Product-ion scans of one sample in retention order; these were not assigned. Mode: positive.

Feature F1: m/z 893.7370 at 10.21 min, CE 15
(891.780 | 395)
(891.596 | 1000)
(889.728 | 479)
(888.335 | 246)
(879.189 | 981)
(875.678 | 262)
(872.503 | 394)
(870.173 | 634)
(856.799 | 376)
(848.196 | 960)
(844.768 | 447)
(817.344 | 263)
(801.621 | 470)
(794.214 | 791)
(780.995 | 253)
(770.961 | 602)
(753.110 | 233)
(379.724 | 395)
(342.185 | 281)
(165.061 | 241)
(128.108 | 622)
(121.975 | 444)
(113.980 | 311)
(106.954 | 287)
(78.915 | 528)
(72.929 | 372)
(60.922 | 240)
(51.915 | 503)

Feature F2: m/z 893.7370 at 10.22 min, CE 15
(892.032 | 307)
(891.785 | 915)
(889.473 | 511)
(885.053 | 249)
(879.200 | 1000)
(874.824 | 376)
(871.726 | 264)
(870.789 | 481)
(867.822 | 561)
(864.940 | 604)
(861.888 | 406)
(857.426 | 217)
(856.170 | 571)
(852.581 | 466)
(849.759 | 339)
(835.368 | 244)
(833.480 | 349)
(819.245 | 217)
(812.469 | 583)
(806.687 | 249)
(806.411 | 736)
(749.891 | 244)
(718.014 | 214)
(666.052 | 404)
(530.146 | 429)
(378.224 | 307)
(156.011 | 444)
(129.102 | 392)

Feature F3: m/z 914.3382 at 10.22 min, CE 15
(909.870 | 244)
(905.379 | 451)
(904.767 | 321)
(901.608 | 316)
(899.741 | 269)
(895.423 | 340)
(894.757 | 474)
(889.741 | 287)
(889.599 | 471)
(889.404 | 285)
(881.367 | 209)
(879.757 | 399)
(863.169 | 579)
(860.478 | 481)
(857.444 | 234)
(849.876 | 449)
(847.746 | 1000)
(834.601 | 585)
(819.108 | 983)
(815.650 | 310)
(809.351 | 561)
(746.694 | 235)
(415.238 | 636)
(374.262 | 358)
(250.947 | 252)
(135.836 | 349)
(115.045 | 470)
(54.053 | 444)

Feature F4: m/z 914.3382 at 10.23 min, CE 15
(906.470 | 291)
(905.564 | 588)
(904.881 | 557)
(904.763 | 765)
(904.215 | 312)
(891.485 | 232)
(891.112 | 488)
(860.699 | 239)
(842.179 | 228)
(817.355 | 270)
(811.005 | 1000)
(809.321 | 661)
(800.079 | 412)
(787.661 | 280)
(777.298 | 239)
(767.430 | 218)
(766.541 | 443)
(687.363 | 266)
(648.865 | 253)
(613.345 | 249)
(586.282 | 315)
(547.627 | 346)
(436.269 | 214)
(389.199 | 232)
(201.124 | 315)
(161.917 | 353)
(129.064 | 298)
(106.941 | 730)

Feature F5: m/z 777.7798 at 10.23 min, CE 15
(770.096 | 188)
(766.962 | 656)
(760.634 | 107)
(719.966 | 160)
(709.350 | 310)
(686.992 | 117)
(641.610 | 431)
(637.414 | 144)
(603.227 | 116)
(600.177 | 170)
(581.962 | 279)
(546.943 | 246)
(370.780 | 170)
(299.329 | 240)
(293.235 | 286)
(250.906 | 112)
(227.282 | 101)
(151.182 | 230)
(138.890 | 165)
(136.007 | 1000)
(114.984 | 151)
(111.013 | 159)
(100.884 | 417)
(99.871 | 200)
(97.012 | 119)
(77.967 | 214)
(69.925 | 120)
(56.938 | 105)

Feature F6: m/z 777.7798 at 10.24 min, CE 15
(773.985 | 74)
(767.159 | 82)
(762.447 | 59)
(748.570 | 113)
(715.423 | 68)
(713.612 | 102)
(689.141 | 145)
(673.942 | 90)
(666.346 | 53)
(661.969 | 181)
(636.824 | 84)
(634.311 | 66)
(614.315 | 98)
(604.968 | 93)
(591.193 | 57)
(586.008 | 73)
(551.240 | 516)
(547.064 | 260)
(512.843 | 70)
(504.217 | 74)
(477.756 | 55)
(400.656 | 197)
(292.043 | 53)
(276.755 | 1000)
(248.171 | 73)
(223.258 | 165)
(207.086 | 55)
(97.076 | 54)

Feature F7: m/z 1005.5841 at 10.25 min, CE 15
(995.930 | 1000)
(988.678 | 406)
(975.953 | 617)
(975.570 | 430)
(973.969 | 438)
(973.217 | 626)
(964.863 | 460)
(957.611 | 750)
(949.752 | 414)
(947.953 | 611)
(941.703 | 486)
(937.987 | 853)
(937.629 | 342)
(923.076 | 603)
(904.352 | 469)
(892.894 | 502)
(877.024 | 698)
(875.495 | 838)
(869.633 | 713)
(869.383 | 411)
(867.561 | 404)
(852.370 | 513)
(830.690 | 668)
(822.548 | 372)
(117.902 | 858)
(106.916 | 344)
(81.982 | 354)
(73.032 | 386)

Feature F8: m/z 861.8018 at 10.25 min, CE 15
(861.793 | 777)
(857.476 | 350)
(853.238 | 300)
(845.738 | 217)
(830.765 | 693)
(824.914 | 313)
(819.372 | 417)
(817.775 | 203)
(815.030 | 297)
(806.672 | 227)
(805.236 | 247)
(799.789 | 380)
(794.935 | 657)
(786.159 | 586)
(785.616 | 850)
(782.268 | 1000)
(749.392 | 303)
(741.794 | 380)
(739.003 | 433)
(738.581 | 350)
(734.779 | 253)
(705.937 | 203)
(681.113 | 290)
(606.199 | 227)
(472.830 | 293)
(276.142 | 217)
(201.124 | 217)
(120.081 | 250)

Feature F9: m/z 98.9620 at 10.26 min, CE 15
(66.946 | 1000)

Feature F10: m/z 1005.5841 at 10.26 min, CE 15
(998.995 | 678)
(996.361 | 282)
(978.787 | 127)
(972.255 | 107)
(971.716 | 156)
(971.184 | 112)
(970.628 | 346)
(967.607 | 127)
(966.513 | 155)
(927.340 | 162)
(913.028 | 112)
(910.259 | 223)
(902.810 | 437)
(872.219 | 153)
(845.442 | 140)
(838.929 | 120)
(834.635 | 177)
(806.729 | 147)
(801.329 | 110)
(774.117 | 284)
(743.076 | 179)
(738.376 | 110)
(730.901 | 243)
(516.950 | 1000)
(468.211 | 142)
(414.508 | 127)
(326.185 | 110)
(102.056 | 109)

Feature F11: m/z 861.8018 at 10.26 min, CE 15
(859.424 | 216)
(858.709 | 261)
(853.455 | 189)
(846.300 | 267)
(837.736 | 354)
(828.435 | 306)
(809.457 | 1000)
(807.788 | 168)
(797.260 | 198)
(778.865 | 228)
(774.435 | 195)
(753.737 | 267)
(750.809 | 222)
(712.380 | 330)
(675.164 | 225)
(670.087 | 414)
(651.953 | 246)
(630.338 | 177)
(625.645 | 180)
(615.622 | 294)
(556.794 | 183)
(530.297 | 174)
(497.237 | 225)
(486.244 | 327)
(314.171 | 213)
(226.125 | 264)
(189.828 | 186)
(129.101 | 228)

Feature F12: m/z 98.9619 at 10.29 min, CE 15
(96.125 | 498)
(88.094 | 172)
(85.049 | 163)
(81.994 | 103)
(73.924 | 190)
(71.003 | 39)
(65.062 | 103)
(64.024 | 92)
(57.907 | 217)
(54.046 | 269)
(50.991 | 32)
(50.963 | 1000)

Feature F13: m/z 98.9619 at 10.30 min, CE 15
(93.805 | 1000)
(83.882 | 847)
(77.889 | 292)
(73.488 | 319)

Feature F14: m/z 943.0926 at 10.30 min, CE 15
(940.068 | 225)
(937.067 | 618)
(936.452 | 291)
(924.605 | 470)
(919.276 | 662)
(903.977 | 410)
(901.627 | 287)
(900.486 | 235)
(890.488 | 228)
(890.078 | 329)
(888.351 | 231)
(887.365 | 191)
(886.084 | 429)
(883.148 | 429)
(881.968 | 1000)
(881.663 | 421)
(878.948 | 288)
(878.800 | 387)
(878.586 | 418)
(869.376 | 498)
(866.590 | 381)
(856.609 | 203)
(855.410 | 949)
(848.444 | 783)
(824.461 | 213)
(814.520 | 308)
(761.771 | 378)
(264.015 | 188)

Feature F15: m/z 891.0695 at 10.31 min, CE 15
(889.455 | 607)
(889.292 | 415)
(888.904 | 336)
(887.977 | 343)
(886.877 | 519)
(885.579 | 528)
(885.474 | 403)
(865.945 | 531)
(861.760 | 258)
(860.864 | 226)
(856.979 | 384)
(774.431 | 406)
(764.820 | 1000)
(754.724 | 343)
(748.396 | 522)
(719.849 | 330)
(719.343 | 296)
(717.371 | 236)
(646.321 | 258)
(621.593 | 277)
(553.334 | 289)
(439.436 | 975)
(363.820 | 409)
(359.662 | 434)
(299.132 | 236)
(222.122 | 311)
(195.112 | 233)
(68.090 | 286)

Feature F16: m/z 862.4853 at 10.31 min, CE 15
(859.974 | 152)
(843.954 | 326)
(838.640 | 168)
(836.261 | 128)
(821.230 | 438)
(814.604 | 186)
(812.684 | 218)
(798.423 | 122)
(796.630 | 430)
(765.026 | 554)
(762.767 | 664)
(760.427 | 132)
(739.269 | 118)
(690.160 | 244)
(650.520 | 134)
(650.107 | 120)
(648.780 | 146)
(638.666 | 132)
(625.717 | 194)
(489.556 | 126)
(438.200 | 144)
(381.095 | 1000)
(381.039 | 190)
(353.073 | 246)
(241.118 | 154)
(227.104 | 140)
(216.097 | 146)
(136.078 | 132)

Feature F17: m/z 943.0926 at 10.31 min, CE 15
(929.034 | 520)
(928.905 | 191)
(927.291 | 1000)
(924.469 | 177)
(920.820 | 182)
(885.446 | 307)
(884.452 | 260)
(879.808 | 307)
(866.143 | 182)
(865.139 | 166)
(832.629 | 202)
(824.304 | 315)
(815.219 | 276)
(807.423 | 218)
(799.878 | 290)
(786.729 | 279)
(771.405 | 227)
(715.990 | 202)
(667.276 | 343)
(660.180 | 185)
(649.016 | 365)
(612.836 | 191)
(596.973 | 174)
(328.162 | 207)
(214.169 | 166)
(170.057 | 193)
(158.106 | 166)
(114.090 | 199)

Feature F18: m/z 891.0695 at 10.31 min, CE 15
(882.750 | 321)
(882.451 | 325)
(880.843 | 284)
(875.164 | 255)
(852.472 | 137)
(834.528 | 137)
(830.939 | 157)
(826.264 | 215)
(797.932 | 153)
(781.484 | 186)
(771.698 | 139)
(718.128 | 182)
(717.411 | 253)
(711.168 | 176)
(706.878 | 222)
(701.818 | 259)
(699.396 | 176)
(663.301 | 137)
(653.344 | 151)
(641.595 | 161)
(621.362 | 172)
(614.123 | 184)
(595.685 | 161)
(390.738 | 565)
(324.135 | 153)
(319.169 | 1000)
(155.117 | 143)
(136.077 | 141)

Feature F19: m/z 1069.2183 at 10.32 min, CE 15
(1065.844 | 612)
(1063.303 | 417)
(1059.529 | 449)
(1057.944 | 640)
(1056.541 | 463)
(1047.454 | 450)
(1046.122 | 1000)
(1045.147 | 577)
(1038.825 | 735)
(1028.080 | 407)
(1021.331 | 382)
(1018.448 | 468)
(999.210 | 481)
(995.604 | 486)
(985.670 | 388)
(981.608 | 381)
(967.245 | 397)
(954.388 | 573)
(951.584 | 406)
(949.977 | 484)
(944.738 | 387)
(933.965 | 494)
(925.578 | 390)
(899.511 | 605)
(895.703 | 666)
(821.341 | 554)
(359.397 | 490)
(112.933 | 520)

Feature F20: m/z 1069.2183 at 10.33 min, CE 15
(1067.714 | 325)
(1065.963 | 443)
(1062.235 | 238)
(1049.367 | 725)
(1030.890 | 1000)
(1011.577 | 322)
(1000.584 | 520)
(999.186 | 262)
(997.017 | 335)
(995.535 | 416)
(959.113 | 728)
(949.886 | 329)
(939.933 | 366)
(908.735 | 282)
(870.221 | 386)
(864.658 | 272)
(864.416 | 305)
(844.956 | 238)
(814.947 | 265)
(758.407 | 587)
(756.348 | 419)
(729.275 | 393)
(715.393 | 527)
(632.810 | 373)
(457.366 | 638)
(406.741 | 265)
(228.134 | 255)
(191.094 | 248)

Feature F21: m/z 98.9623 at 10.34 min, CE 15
(93.933 | 1000)
(86.053 | 156)
(85.035 | 770)
(82.973 | 202)
(79.000 | 179)
(77.039 | 123)
(74.924 | 865)
(60.041 | 837)
(58.090 | 584)
(54.003 | 163)
(53.032 | 219)

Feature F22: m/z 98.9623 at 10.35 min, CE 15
(80.975 | 1000)

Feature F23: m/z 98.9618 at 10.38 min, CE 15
(96.902 | 57)
(94.971 | 255)
(91.971 | 30)
(90.059 | 142)
(88.007 | 67)
(83.994 | 425)
(81.954 | 102)
(81.077 | 120)
(79.996 | 142)
(73.969 | 91)
(73.906 | 342)
(72.962 | 1000)
(71.045 | 482)
(54.077 | 251)
(53.990 | 100)

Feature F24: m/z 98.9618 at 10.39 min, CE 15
(60.226 | 657)
(52.138 | 1000)

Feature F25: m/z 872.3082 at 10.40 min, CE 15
(867.882 | 574)
(851.995 | 178)
(838.622 | 677)
(834.209 | 318)
(829.895 | 269)
(829.151 | 371)
(825.779 | 215)
(820.127 | 171)
(812.671 | 360)
(810.518 | 1000)
(807.927 | 673)
(804.507 | 313)
(788.510 | 195)
(771.678 | 206)
(769.482 | 200)
(765.738 | 973)
(735.533 | 172)
(729.316 | 248)
(582.196 | 154)
(185.203 | 185)
(183.195 | 383)
(176.945 | 294)
(114.116 | 329)
(102.037 | 510)
(100.061 | 195)
(87.078 | 218)
(84.932 | 640)
(81.038 | 471)

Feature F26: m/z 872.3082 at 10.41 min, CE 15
(869.022 | 418)
(864.452 | 257)
(859.927 | 287)
(859.129 | 257)
(858.789 | 392)
(854.487 | 354)
(850.235 | 675)
(841.055 | 793)
(832.811 | 464)
(826.210 | 397)
(819.399 | 283)
(819.118 | 295)
(803.409 | 781)
(786.169 | 388)
(757.357 | 257)
(732.411 | 232)
(709.523 | 1000)
(696.849 | 257)
(696.036 | 401)
(653.364 | 274)
(635.343 | 304)
(626.950 | 595)
(591.979 | 253)
(464.760 | 232)
(453.101 | 325)
(349.138 | 523)
(240.729 | 228)
(201.121 | 270)

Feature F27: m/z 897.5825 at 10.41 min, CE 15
(895.665 | 241)
(894.843 | 243)
(893.802 | 566)
(893.604 | 217)
(891.575 | 340)
(888.667 | 236)
(885.263 | 1000)
(881.529 | 366)
(878.295 | 599)
(878.135 | 366)
(869.249 | 511)
(861.238 | 437)
(859.132 | 218)
(857.581 | 348)
(856.390 | 454)
(854.740 | 333)
(847.469 | 846)
(839.999 | 878)
(821.687 | 418)
(812.768 | 407)
(789.253 | 312)
(785.579 | 329)
(784.665 | 217)
(642.840 | 264)
(534.463 | 359)
(258.864 | 259)
(159.996 | 261)
(114.940 | 717)

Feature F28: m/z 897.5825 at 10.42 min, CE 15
(886.134 | 258)
(881.865 | 149)
(880.828 | 301)
(878.852 | 137)
(877.147 | 1000)
(874.451 | 123)
(854.624 | 216)
(810.080 | 126)
(805.855 | 232)
(742.439 | 171)
(729.143 | 121)
(712.366 | 306)
(711.045 | 235)
(688.092 | 230)
(680.738 | 182)
(675.895 | 254)
(669.966 | 332)
(663.951 | 156)
(656.790 | 175)
(644.125 | 128)
(636.077 | 178)
(555.774 | 130)
(480.339 | 135)
(371.744 | 555)
(328.090 | 277)
(321.003 | 142)
(131.049 | 140)
(83.060 | 156)

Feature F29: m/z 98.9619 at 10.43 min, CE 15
(96.108 | 644)
(88.941 | 767)
(85.068 | 92)
(83.883 | 293)
(76.876 | 79)
(74.969 | 241)
(74.041 | 342)
(72.049 | 447)
(70.931 | 670)
(70.924 | 140)
(69.918 | 241)
(69.103 | 390)
(68.880 | 591)
(65.994 | 74)
(65.920 | 113)
(64.884 | 215)
(64.042 | 1000)
(63.941 | 271)
(63.068 | 100)
(62.884 | 83)
(54.929 | 70)

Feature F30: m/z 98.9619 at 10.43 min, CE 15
(85.532 | 1000)

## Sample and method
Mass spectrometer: Waters SYNAPT G2-S
